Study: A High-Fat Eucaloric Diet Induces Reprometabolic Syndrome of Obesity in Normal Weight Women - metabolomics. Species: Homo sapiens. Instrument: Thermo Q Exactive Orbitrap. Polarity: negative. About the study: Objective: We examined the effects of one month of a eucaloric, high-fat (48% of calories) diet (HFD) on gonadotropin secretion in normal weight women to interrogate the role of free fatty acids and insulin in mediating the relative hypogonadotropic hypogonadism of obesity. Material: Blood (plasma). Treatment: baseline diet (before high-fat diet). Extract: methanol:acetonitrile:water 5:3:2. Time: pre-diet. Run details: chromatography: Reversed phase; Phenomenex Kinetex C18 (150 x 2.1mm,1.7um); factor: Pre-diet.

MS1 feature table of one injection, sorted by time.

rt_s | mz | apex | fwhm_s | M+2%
103 | 145.097 | 3.2e5 | 11 | -
103 | 100.998 | 1.3e5 | 2 | -
103 | 179.071 | 1.3e5 | 2 | -
103 | 256.920 | 9.7e4 | 7 | -
103 | 261.135 | 7.6e4 | 2 | -
103 | 232.925 | 5.2e4 | 11 | -
103 | 222.872 | 4.2e4 | 9 | -
103 | 270.935 | 3.6e4 | 7 | -
103 | 130.086 | 2.4e4 | 7 | -
103 | 316.886 | 2.3e4 | 3 | -
103 | 324.907 | 2.2e4 | 3 | -
103 | 279.048 | 2.0e4 | 2 | -
103 | 288.875 | 1.8e4 | 2 | -
103 | 188.071 | 3.8e5 | 2 | -
103 | 111.019 | 2.5e5 | 9 | -
103 | 159.102 | 1.5e5 | 2 | -
103 | 229.144 | 1.2e5 | 4 | -
103 | 200.923 | 1.2e5 | 8 | -
103 | 126.030 | 9.1e4 | 6 | -
103 | 206.929 | 8.7e4 | 7 | -
103 | 210.913 | 8.2e4 | 7 | -
103 | 150.946 | 7.5e4 | 7 | -
103 | 141.029 | 7.3e4 | 7 | -
103 | 337.143 | 6.4e4 | 2 | -
103 | 257.066 | 6.0e4 | 6 | -
103 | 116.958 | 5.9e4 | 7 | -
103 | 166.936 | 4.9e4 | 7 | -
103 | 73.039 | 4.7e4 | 20 | -
103 | 278.901 | 3.8e4 | 6 | -
103 | 274.917 | 3.8e4 | 3 | -
103 | 69.016 | 3.5e4 | 8 | -
103 | 240.871 | 3.4e4 | 3 | -
103 | 88.987 | 2.6e4 | 5 | -
103 | 132.029 | 2.4e4 | 6 | -
103 | 112.014 | 2.4e4 | 4 | -
103 | 131.045 | 2.4e4 | 6 | -
103 | 272.901 | 2.2e4 | 2 | -
103 | 194.936 | 2.2e4 | 3 | -
103 | 191.019 | 2.0e4 | 3 | -
103 | 171.102 | 3.4e5 | 4 | -
103 | 149.060 | 2.8e5 | 2 | -
103 | 134.046 | 2.0e5 | 2 | -
103 | 232.059 | 9.9e4 | 2 | -
103 | 138.030 | 8.7e4 | 9 | -
103 | 96.019 | 4.2e4 | 9 | -
103 | 170.056 | 4.1e4 | 5 | -
103 | 221.958 | 3.8e4 | 8 | -
103 | 153.030 | 3.7e4 | 7 | -
103 | 207.942 | 3.2e4 | 6 | -
103 | 178.933 | 3.0e4 | 6 | -
103 | 162.030 | 2.5e4 | 4 | -
103 | 211.060 | 2.0e4 | 4 | -
103 | 130.050 | 1.7e4 | 6 | -
104 | 214.145 | 2.6e5 | 2 | -
104 | 225.060 | 1.6e5 | 2 | -
104 | 178.066 | 1.1e5 | 2 | -
104 | 127.014 | 5.3e4 | 12 | -
104 | 96.959 | 3.7e4 | 3 | -
104 | 309.080 | 2.1e4 | 2 | -
104 | 157.086 | 3.2e5 | 2 | -
104 | 127.112 | 9.7e4 | 2 | -
104 | 245.140 | 7.5e4 | 2 | -
104 | 321.148 | 6.8e4 | 2 | -
104 | 315.182 | 5.8e4 | 2 | -
104 | 215.129 | 3.2e4 | 6 | -
105 | 225.064 | 3.6e5 | 2 | -
105 | 299.071 | 2.2e5 | 2 | -
105 | 287.044 | 1.7e5 | 2 | -
105 | 243.160 | 1.7e5 | 3 | -
105 | 241.038 | 1.4e5 | 2 | -
105 | 293.052 | 9.2e4 | 2 | -
105 | 116.049 | 7.8e4 | 2 | -
105 | 262.621 | 6.9e4 | 2 | -
105 | 309.026 | 5.6e4 | 2 | -
105 | 219.077 | 5.5e4 | 2 | -
105 | 541.267 | 5.3e4 | 1 | -
105 | 164.071 | 5.0e4 | 3 | -
105 | 243.909 | 4.8e4 | 5 | -
105 | 73.015 | 3.0e4 | 49 | -
105 | 355.032 | 2.8e4 | 2 | -
105 | 213.113 | 2.5e4 | 4 | -
105 | 116.053 | 2.4e4 | 16 | -
105 | 149.936 | 2.1e4 | 3 | -
105 | 107.024 | 3.2e5 | 7 | -
105 | 263.629 | 2.6e5 | 2 | -
105 | 228.160 | 2.2e5 | 2 | -
105 | 121.039 | 2.0e5 | 6 | -
105 | 539.251 | 1.9e5 | 2 | -
105 | 311.666 | 1.7e5 | 2 | -
105 | 140.045 | 1.7e5 | 7 | -
105 | 152.046 | 1.5e5 | 7 | -
105 | 385.170 | 1.3e5 | 1 | -
105 | 101.034 | 1.0e5 | 23 | -
105 | 247.137 | 9.9e4 | 2 | -
105 | 123.019 | 9.4e4 | 7 | -
105 | 112.039 | 8.5e4 | 12 | -
105 | 185.074 | 7.6e4 | 2 | -
105 | 227.129 | 6.6e4 | 4 | -
105 | 135.019 | 6.4e4 | 6 | -
105 | 137.046 | 5.9e4 | 7 | -
105 | 265.057 | 5.8e4 | 2 | -
105 | 126.055 | 4.6e4 | 9 | -
105 | 124.039 | 4.3e4 | 7 | -
105 | 176.046 | 4.0e4 | 6 | -
105 | 149.035 | 3.9e4 | 5 | -
105 | 159.113 | 3.4e4 | 6 | -
105 | 132.019 | 3.3e4 | 2 | -
105 | 194.057 | 3.1e4 | 5 | -
105 | 160.938 | 3.0e4 | 6 | -
105 | 155.107 | 2.7e4 | 3 | -
105 | 76.003 | 2.7e4 | 50 | -
105 | 156.077 | 2.6e4 | 5 | -
105 | 158.035 | 2.2e4 | 3 | -
105 | 125.034 | 2.9e5 | 8 | -
105 | 72.008 | 2.1e5 | 25 | -
105 | 241.145 | 1.9e5 | 4 | -
105 | 131.081 | 1.8e5 | 9 | -
105 | 108.019 | 1.8e5 | 10 | -
105 | 164.046 | 1.2e5 | 6 | -
105 | 149.046 | 1.2e5 | 5 | -
105 | 98.035 | 1.2e5 | 6 | -
105 | 166.061 | 1.2e5 | 6 | -
105 | 119.024 | 1.1e5 | 6 | -
105 | 183.102 | 9.7e4 | 2 | -
105 | 133.040 | 9.2e4 | 8 | -
105 | 160.051 | 8.3e4 | 5 | -
105 | 179.057 | 7.7e4 | 5 | -
105 | 120.019 | 5.7e4 | 10 | -
105 | 201.113 | 5.7e4 | 4 | -
105 | 116.923 | 5.2e4 | 4 | -
105 | 205.073 | 5.2e4 | 8 | -
105 | 113.071 | 5.1e4 | 6 | -
105 | 98.043 | 4.4e4 | 7 | -
105 | 235.064 | 4.4e4 | 3 | -
105 | 66.008 | 3.7e4 | 6 | -
105 | 117.066 | 3.6e4 | 6 | -
105 | 92.032 | 3.5e4 | 10 | -
105 | 122.966 | 3.5e4 | 3 | -
105 | 257.925 | 3.1e4 | 4 | -
105 | 163.952 | 3.1e4 | 4 | -
105 | 83.026 | 2.9e4 | 3 | -
105 | 142.061 | 2.6e4 | 4 | -
105 | 89.013 | 2.6e4 | 3 | -
105 | 190.062 | 2.4e4 | 4 | -
106 | 171.048 | 2.4e5 | 4 | 25
106 | 383.154 | 1.5e5 | 2 | -
106 | 141.127 | 1.3e5 | 2 | -
106 | 194.876 | 3.6e4 | 6 | -
106 | 177.967 | 3.5e4 | 6 | -
106 | 206.944 | 3.5e4 | 4 | -
106 | 84.021 | 3.4e4 | 5 | -
106 | 207.088 | 2.5e4 | 2 | -
106 | 241.092 | 1.6e5 | 7 | -
106 | 141.091 | 1.5e5 | 4 | -
106 | 174.954 | 1.3e5 | 8 | -
106 | 261.153 | 1.1e5 | 2 | -
106 | 81.044 | 6.2e4 | 5 | -
106 | 263.129 | 5.7e4 | 2 | -
106 | 234.976 | 4.9e4 | 8 | -
106 | 189.058 | 4.1e4 | 7 | -
106 | 169.123 | 4.0e4 | 3 | -
106 | 286.938 | 3.5e4 | 7 | -
106 | 249.080 | 3.5e4 | 3 | -
106 | 214.073 | 3.3e4 | 5 | -
106 | 258.943 | 2.9e4 | 6 | -
106 | 214.939 | 2.6e4 | 6 | -
106 | 196.072 | 2.1e4 | 4 | -
107 | 298.943 | 3.2e5 | 1 | -
107 | 176.983 | 2.8e5 | 9 | -
107 | 87.007 | 2.5e5 | 23 | -
107 | 152.977 | 2.5e5 | 12 | -
107 | 154.946 | 2.0e5 | 9 | -
107 | 240.945 | 1.7e5 | 9 | -
107 | 184.949 | 1.7e5 | 7 | -
107 | 100.984 | 1.7e5 | 7 | -
107 | 173.957 | 1.7e5 | 9 | -
107 | 218.950 | 1.6e5 | 9 | -
107 | 413.201 | 1.4e5 | 1 | -
107 | 194.940 | 1.3e5 | 7 | -
107 | 175.062 | 1.3e5 | 5 | -
107 | 115.919 | 1.2e5 | 8 | -
107 | 100.003 | 1.2e5 | 13 | -
107 | 156.954 | 1.2e5 | 5 | -
107 | 190.954 | 1.2e5 | 7 | -
107 | 154.061 | 1.1e5 | 10 | -
107 | 240.161 | 1.0e5 | 3 | -
107 | 283.192 | 9.4e4 | 3 | -
107 | 155.045 | 8.8e4 | 7 | -
107 | 237.062 | 8.7e4 | 3 | -
107 | 319.195 | 8.7e4 | 1 | -
107 | 125.071 | 8.4e4 | 4 | -
107 | 161.046 | 8.4e4 | 14 | -
107 | 230.955 | 8.3e4 | 9 | -
107 | 255.631 | 8.0e4 | 2 | -
107 | 150.030 | 8.0e4 | 7 | -
107 | 152.938 | 7.8e4 | 7 | -
107 | 195.086 | 7.6e4 | 6 | -
107 | 94.028 | 6.7e4 | 6 | -
107 | 299.063 | 6.3e4 | 2 | -
107 | 204.913 | 5.6e4 | 6 | -
107 | 164.964 | 5.6e4 | 9 | -
107 | 67.029 | 5.5e4 | 8 | -
107 | 232.979 | 5.5e4 | 8 | -
107 | 235.974 | 5.4e4 | 7 | -
107 | 191.057 | 5.4e4 | 5 | -
107 | 182.056 | 5.3e4 | 5 | -
107 | 255.160 | 5.3e4 | 7 | -
107 | 211.134 | 5.3e4 | 3 | -
107 | 151.062 | 5.2e4 | 8 | -
107 | 126.018 | 5.1e4 | 7 | -
107 | 84.019 | 5.1e4 | 7 | -
107 | 174.066 | 4.9e4 | 6 | -
107 | 251.096 | 4.9e4 | 3 | -
107 | 197.118 | 4.8e4 | 5 | -
107 | 150.961 | 4.7e4 | 6 | -
107 | 94.040 | 4.6e4 | 5 | -
107 | 198.965 | 4.4e4 | 6 | -
107 | 180.077 | 4.4e4 | 8 | -
107 | 79.029 | 4.4e4 | 7 | -
107 | 188.939 | 4.3e4 | 5 | -
107 | 313.079 | 4.1e4 | 3 | -
107 | 158.126 | 4.0e4 | 3 | -
107 | 125.054 | 3.9e4 | 7 | -
107 | 228.932 | 3.5e4 | 3 | -
107 | 94.003 | 3.5e4 | 6 | -
107 | 192.082 | 3.5e4 | 3 | -
107 | 188.057 | 3.3e4 | 3 | -
107 | 244.971 | 3.2e4 | 3 | -
107 | 253.145 | 3.1e4 | 4 | -
107 | 137.054 | 2.9e4 | 5 | -
107 | 144.975 | 2.9e4 | 6 | -
107 | 123.038 | 2.8e4 | 5 | -
107 | 147.030 | 2.7e4 | 3 | -
107 | 156.066 | 2.7e4 | 5 | -
107 | 464.302 | 3.2e5 | 2 | -
107 | 95.979 | 2.1e5 | 9 | -
107 | 155.143 | 1.7e5 | 2 | -
107 | 437.055 | 1.3e5 | 1 | -
107 | 186.055 | 1.2e5 | 1 | -
107 | 275.169 | 1.0e5 | 2 | -
107 | 244.908 | 8.7e4 | 2 | -
107 | 163.967 | 8.0e4 | 9 | -
107 | 253.057 | 7.5e4 | 3 | -
107 | 235.046 | 6.4e4 | 3 | -
107 | 178.962 | 5.3e4 | 7 | -
107 | 142.040 | 4.1e4 | 4 | -
107 | 183.138 | 3.8e4 | 3 | -
107 | 200.944 | 3.2e4 | 5 | -
107 | 147.055 | 3.1e4 | 4 | -
107 | 257.176 | 6.8e4 | 4 | -
107 | 333.211 | 5.6e4 | 1 | -
107 | 171.077 | 4.8e4 | 5 | -
107 | 200.104 | 3.5e4 | 1 | -
107 | 168.972 | 2.9e4 | 6 | -
108 | 397.206 | 3.3e5 | 2 | -
108 | 199.133 | 2.7e5 | 6 | -
108 | 115.039 | 2.6e5 | 26 | -
108 | 227.041 | 2.0e5 | 3 | -
108 | 215.165 | 1.4e5 | 2 | -
108 | 289.185 | 1.1e5 | 2 | -
108 | 254.961 | 6.9e4 | 9 | -
108 | 141.985 | 6.6e4 | 9 | -
108 | 178.902 | 6.3e4 | 6 | -
108 | 204.970 | 3.4e4 | 5 | -
108 | 166.957 | 2.7e4 | 3 | -
108 | 399.222 | 3.6e5 | 2 | -
108 | 76.969 | 2.7e5 | 6 | -
108 | 213.149 | 2.0e5 | 4 | -
108 | 235.101 | 1.8e5 | 4 | -
108 | 169.159 | 1.7e5 | 2 | -
108 | 159.084 | 1.5e5 | 4 | -
108 | 167.019 | 1.4e5 | 3 | -
108 | 213.025 | 1.4e5 | 3 | -
108 | 282.208 | 1.2e5 | 2 | -
108 | 156.920 | 1.2e5 | 5 | -
108 | 138.909 | 1.2e5 | 7 | -
108 | 498.291 | 1.1e5 | 1 | -
108 | 206.897 | 8.1e4 | 11 | -
108 | 269.132 | 7.5e4 | 1 | -
108 | 347.226 | 6.1e4 | 1 | -
108 | 148.039 | 5.6e4 | 2 | -
108 | 211.170 | 4.8e4 | 2 | -
108 | 197.154 | 4.7e4 | 2 | -
108 | 132.044 | 4.2e4 | 1 | -
108 | 255.073 | 4.2e4 | 2 | -
108 | 259.155 | 3.8e4 | 4 | -
108 | 269.176 | 3.2e4 | 3 | -
108 | 154.883 | 3.2e4 | 7 | -
108 | 221.085 | 1.1e5 | 5 | -
108 | 183.175 | 8.1e4 | 4 | -
108 | 219.088 | 5.1e4 | 4 | -
109 | 447.135 | 2.0e5 | 2 | -
109 | 227.165 | 1.4e5 | 3 | -
109 | 303.200 | 7.9e4 | 2 | -
109 | 412.967 | 7.5e4 | 1 | -
109 | 193.090 | 5.2e4 | 3 | -
109 | 108.995 | 3.4e4 | 4 | -
109 | 157.068 | 2.9e5 | 5 | -
109 | 93.000 | 1.6e5 | 8 | -
109 | 161.063 | 1.4e5 | 4 | -
109 | 216.853 | 1.2e5 | 7 | -
109 | 241.181 | 1.1e5 | 4 | -
109 | 229.181 | 9.8e4 | 3 | -
109 | 197.191 | 8.1e4 | 2 | -
109 | 156.000 | 7.5e4 | 21 | -
109 | 348.001 | 6.6e4 | 9 | -
109 | 624.315 | 4.6e4 | 2 | -
109 | 158.118 | 3.5e4 | 2 | -
110 | 91.002 | 2.8e5 | 20 | -
110 | 177.094 | 2.3e5 | 3 | -
110 | 101.059 | 2.0e5 | 27 | -
110 | 241.057 | 1.7e5 | 2 | -
110 | 237.116 | 1.5e5 | 4 | -
110 | 217.062 | 1.2e5 | 2 | -
110 | 277.034 | 1.1e5 | 3 | -
110 | 118.917 | 1.0e5 | 7 | -
110 | 117.054 | 6.6e4 | 24 | -
110 | 113.023 | 6.5e4 | 22 | -
110 | 287.063 | 6.3e4 | 2 | -
110 | 116.961 | 5.8e4 | 8 | -
110 | 211.206 | 5.5e4 | 2 | -
110 | 256.847 | 5.2e4 | 5 | -
110 | 343.063 | 4.5e4 | 4 | -
110 | 101.932 | 4.0e4 | 3 | -
110 | 167.071 | 3.9e4 | 4 | -
110 | 135.970 | 3.3e5 | 13 | -
110 | 138.066 | 2.6e5 | 7 | -
110 | 195.905 | 1.8e5 | 7 | -
110 | 329.047 | 1.6e5 | 5 | -
110 | 114.935 | 1.5e5 | 12 | -
110 | 243.197 | 1.0e5 | 4 | -
110 | 85.028 | 9.6e4 | 20 | -
110 | 190.050 | 7.3e4 | 3 | -
110 | 431.048 | 7.2e4 | 3 | -
110 | 108.044 | 6.1e4 | 7 | -
110 | 297.083 | 4.9e4 | 2 | -
110 | 117.045 | 4.5e4 | 6 | -
110 | 89.023 | 3.2e5 | 23 | -
110 | 353.032 | 2.6e5 | 4 | 39
110 | 128.034 | 2.2e5 | 21 | -
110 | 184.915 | 1.3e5 | 11 | -
110 | 143.070 | 1.3e5 | 20 | -
110 | 157.061 | 6.3e4 | 10 | -
110 | 257.212 | 5.6e4 | 5 | -
110 | 142.982 | 4.6e4 | 9 | -
110 | 165.018 | 4.5e4 | 4 | -
110 | 213.186 | 3.7e4 | 3 | -
111 | 129.055 | 2.5e5 | 31 | -
111 | 101.023 | 1.9e5 | 21 | -
111 | 435.020 | 1.2e5 | 4 | -
111 | 272.884 | 6.5e4 | 5 | -
111 | 172.040 | 5.8e4 | 4 | -
111 | 122.024 | 5.6e4 | 9 | -
111 | 225.223 | 5.1e4 | 4 | -
111 | 223.101 | 3.7e5 | 4 | -
111 | 381.048 | 2.7e5 | 5 | -
111 | 157.051 | 2.3e5 | 7 | -
111 | 434.991 | 1.9e5 | 3 | -
111 | 116.932 | 1.5e5 | 20 | -
111 | 309.062 | 1.4e5 | 5 | -
111 | 389.069 | 1.2e5 | 5 | -
111 | 416.981 | 1.1e5 | 4 | -
111 | 329.234 | 8.8e4 | 3 | -
111 | 297.037 | 8.6e4 | 4 | -
111 | 132.922 | 8.0e4 | 16 | -
111 | 255.196 | 7.9e4 | 6 | -
111 | 262.059 | 7.9e4 | 5 | -
111 | 122.974 | 7.9e4 | 17 | -
111 | 176.082 | 7.6e4 | 7 | -
111 | 198.931 | 6.9e4 | 5 | -
111 | 74.989 | 6.9e4 | 13 | -
111 | 397.022 | 6.7e4 | 2 | -
111 | 107.037 | 6.7e4 | 6 | -
111 | 284.951 | 5.7e4 | 3 | -
111 | 185.082 | 5.2e4 | 6 | -
111 | 313.239 | 4.0e4 | 3 | -
111 | 337.001 | 3.9e4 | 2 | -
111 | 321.027 | 3.2e5 | 5 | -
111 | 359.011 | 3.1e5 | 4 | 17
111 | 118.931 | 2.0e5 | 14 | -
111 | 343.140 | 2.0e5 | 3 | -
111 | 194.988 | 1.7e5 | 7 | -
111 | 163.079 | 1.6e5 | 4 | -
111 | 383.007 | 1.5e5 | 4 | -
111 | 323.039 | 1.4e5 | 6 | -
111 | 116.923 | 1.3e5 | 7 | -
111 | 423.028 | 1.3e5 | 4 | -
111 | 436.989 | 1.3e5 | 4 | -
111 | 380.051 | 1.3e5 | 5 | -
111 | 162.019 | 1.2e5 | 5 | -
111 | 116.933 | 1.0e5 | 13 | -
111 | 378.077 | 9.8e4 | 3 | -
111 | 196.901 | 6.9e4 | 8 | -
111 | 389.015 | 6.0e4 | 4 | -
111 | 192.911 | 6.0e4 | 7 | -
111 | 337.055 | 5.5e4 | 5 | -
111 | 391.027 | 5.1e4 | 3 | -
111 | 111.044 | 5.0e4 | 6 | -
111 | 141.055 | 5.0e4 | 10 | -
112 | 297.135 | 3.3e5 | 2 | -
